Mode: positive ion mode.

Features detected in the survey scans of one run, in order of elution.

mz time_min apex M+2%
277.180 12.14 5.4e1 -
108.907 12.14 2.6e1 -
156.992 12.14 2.4e1 -
245.879 12.15 5.5e1 -
186.980 12.17 7.1e1 -
277.175 12.19 5.2e1 -
102.128 12.19 2.7e1 -
140.995 12.20 8.6e1 -
100.960 12.20 4.2e1 -
187.925 12.20 2.4e1 -
108.515 12.21 2.7e1 -
732.545 12.22 2.5e1 -
454.286 12.24 6.8e1 -
177.052 12.24 6.6e1 -
177.055 12.24 6.1e1 -
454.293 12.24 5.7e1 -
142.990 12.24 3.8e1 -
284.911 12.24 3.2e1 -
178.988 12.24 2.5e1 -
522.359 12.25 3.8e1 -
141.984 12.27 3.9e1 -
277.175 12.28 5.2e1 -
497.339 12.29 4.9e1 -
223.989 12.29 2.6e1 -
277.179 12.30 5.4e1 -
125.965 12.30 2.5e1 -
281.051 12.30 3.0e1 -
106.907 12.31 2.8e1 -
176.952 12.32 2.4e1 -
135.971 12.32 2.4e1 -
114.959 12.33 3.4e1 -
732.561 12.33 2.6e1 -
381.075 12.34 3.7e1 -
141.981 12.35 4.3e1 -
391.276 12.35 3.3e1 -
301.141 12.35 2.4e1 -
144.986 12.35 2.4e1 -
187.924 12.35 2.4e1 -
112.516 12.35 4.4e1 -
223.986 12.35 4.1e1 -
219.991 12.35 3.9e1 -
381.083 12.36 3.9e1 -
689.267 12.36 2.4e1 -
448.244 12.37 3.9e1 -
481.001 12.37 2.4e1 -
114.072 12.38 2.3e1 -
245.877 12.39 5.6e1 -
205.086 12.39 4.7e1 -
469.226 12.39 3.4e1 -
278.048 12.39 3.2e1 -
140.994 12.40 9.2e1 -
113.015 12.40 4.3e1 -
100.960 12.41 2.9e1 -
337.260 12.41 2.5e1 -
281.049 12.41 2.3e1 -
448.253 12.41 5.3e1 -
284.909 12.41 3.5e1 -
133.930 12.41 2.7e1 -
506.173 12.41 2.5e1 -
603.089 12.42 3.9e1 -
673.277 12.42 3.0e1 -
252.080 12.42 2.8e1 -
732.551 12.43 2.9e1 -
102.090 12.43 2.4e1 -
285.166 12.44 4.6e1 -
638.270 12.44 2.9e1 -
297.082 12.44 2.8e1 -
481.012 12.44 2.8e1 -
313.903 12.44 2.5e1 -
504.170 12.45 5.0e1 -
141.984 12.45 3.2e1 -
261.218 12.46 5.5e1 -
116.960 12.46 2.6e1 -
244.949 12.46 4.0e1 -
603.095 12.46 3.6e1 -
280.163 12.46 2.4e1 -
505.162 12.48 9.0e1 -
639.283 12.48 3.0e1 -
242.955 12.49 8.8e1 -
605.093 12.49 2.7e1 -
336.258 12.50 9.0e1 -
112.515 12.50 4.3e1 -
429.238 12.51 1.0e2 -
142.991 12.51 4.4e1 -
245.879 12.52 6.8e1 -
133.931 12.53 3.2e1 -
140.994 12.54 7.4e1 -
448.248 12.55 5.4e1 -
391.284 12.57 3.8e1 -
381.083 12.57 3.5e1 -
639.277 12.57 2.7e1 -
135.929 12.57 2.4e1 -
140.994 12.58 9.3e1 -
108.515 12.58 3.2e1 -
297.084 12.58 2.3e1 -
111.519 12.59 7.2e1 -
261.220 12.59 5.1e1 -
409.266 12.59 2.4e1 -
732.566 12.60 2.8e1 -
301.143 12.61 2.3e1 -
